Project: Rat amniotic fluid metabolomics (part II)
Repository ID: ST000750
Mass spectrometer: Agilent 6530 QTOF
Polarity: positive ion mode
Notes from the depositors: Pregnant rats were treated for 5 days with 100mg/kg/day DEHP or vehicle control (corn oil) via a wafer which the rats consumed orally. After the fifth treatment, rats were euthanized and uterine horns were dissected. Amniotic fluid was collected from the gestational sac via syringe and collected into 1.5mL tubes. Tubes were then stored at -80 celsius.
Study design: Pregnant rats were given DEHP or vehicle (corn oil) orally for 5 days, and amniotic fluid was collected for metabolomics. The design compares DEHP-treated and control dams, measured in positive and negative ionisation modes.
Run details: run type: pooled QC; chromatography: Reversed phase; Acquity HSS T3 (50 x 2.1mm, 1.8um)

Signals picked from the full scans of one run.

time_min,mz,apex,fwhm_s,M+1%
23.20,128.980,2.0e3,6,-
23.21,342.122,3.0e3,5,-
23.21,409.325,2.7e3,3,-
23.22,605.237,9.6e3,4,39
23.22,607.253,9.5e3,3,37
23.22,660.559,9.5e3,2,49
23.22,299.139,6.0e3,3,17
23.22,285.125,3.2e3,3,-
23.22,867.372,2.9e3,3,-
23.22,337.107,2.2e3,15,-
23.23,603.222,1.1e4,3,38
23.23,997.894,9.0e3,3,68
23.23,412.266,7.2e3,5,-
23.23,707.328,5.9e3,4,39
23.23,721.307,5.2e3,5,42
23.23,315.135,4.1e3,3,33
23.23,413.168,3.9e3,4,-
23.23,659.272,3.9e3,3,43
23.23,960.551,3.8e3,3,67
23.23,240.628,3.3e3,6,-
23.23,583.753,3.3e3,2,-
23.23,725.593,3.3e3,4,43
23.23,643.434,3.2e3,3,-
23.23,321.124,2.9e3,3,-
23.23,631.274,2.7e3,4,-
23.23,510.788,2.4e3,3,-
23.23,958.536,2.3e3,2,-
23.23,306.099,1.9e3,4,-
23.23,492.219,1.9e3,6,-
23.23,376.299,8.0e3,6,36
23.23,731.591,4.7e3,4,56
23.23,648.436,4.6e3,3,87
23.23,770.589,4.4e3,4,62
23.23,534.968,4.4e3,3,64
23.23,321.313,2.8e3,2,-
23.23,704.629,2.8e3,2,-
23.23,781.595,2.1e3,3,-
23.23,817.591,1.9e3,3,-
23.24,681.685,1.1e4,4,51
23.24,749.599,1.0e4,3,54
23.24,767.573,5.8e3,4,54
23.24,490.283,4.1e3,4,30
23.24,872.298,4.1e3,2,124
23.24,802.624,3.9e3,4,71
23.24,526.244,2.9e3,4,-
23.24,426.286,2.7e3,5,-
23.24,406.317,2.5e3,5,-
23.24,845.576,2.5e3,2,62
23.24,552.253,2.5e3,5,42
23.24,418.284,2.4e3,5,-
23.24,428.310,2.3e3,3,-
23.25,442.265,6.3e3,5,-
23.25,724.594,5.3e3,4,-
23.25,419.287,4.6e3,6,-
23.25,465.294,3.6e3,5,40
23.25,253.627,2.8e3,4,-
23.25,603.365,2.8e3,3,39
23.25,398.260,2.7e3,6,-
23.25,438.271,2.7e3,4,-
23.25,190.645,2.7e3,5,-
23.25,420.285,2.7e3,4,-
23.25,399.261,2.3e3,4,-
23.25,409.314,2.3e3,5,-
23.26,369.384,1.1e4,5,33
23.26,414.264,2.8e3,6,-
23.27,407.318,2.7e3,3,-
23.28,441.323,7.2e3,2,-
23.28,582.402,2.1e3,3,59
23.28,192.118,1.0e4,3,30
23.28,345.280,9.8e3,3,-
23.28,425.255,2.4e3,11,-
23.28,454.339,2.1e3,28,-
23.29,708.465,2.3e3,2,86
23.29,142.028,2.0e3,8,-
23.30,127.981,5.9e3,5,-
23.30,686.444,3.2e3,4,48
23.30,128.983,2.2e3,4,-
23.31,642.422,5.3e3,3,73
23.31,664.437,4.0e3,3,73
23.31,579.395,2.0e3,3,-
23.33,196.136,1.0e4,3,-
23.33,290.238,7.8e3,3,-
23.33,463.264,7.2e3,12,52
23.33,620.412,6.7e3,3,77
23.33,220.648,4.4e3,15,-
23.33,310.750,3.0e3,2,-
23.33,182.631,2.2e3,9,-
23.33,606.442,2.0e3,3,-
23.33,629.385,2.0e3,3,68
23.33,598.399,7.7e3,3,60
23.33,576.386,7.5e3,4,77
23.33,925.513,5.3e3,26,60
23.33,356.241,1.9e3,3,-
23.34,554.371,8.3e3,4,68
23.34,505.237,4.0e3,43,61
23.34,464.364,3.5e3,7,-
23.34,607.368,2.4e3,3,79
23.35,152.947,3.8e3,46,-
23.35,376.349,3.0e3,3,-
23.35,585.355,2.8e3,3,-
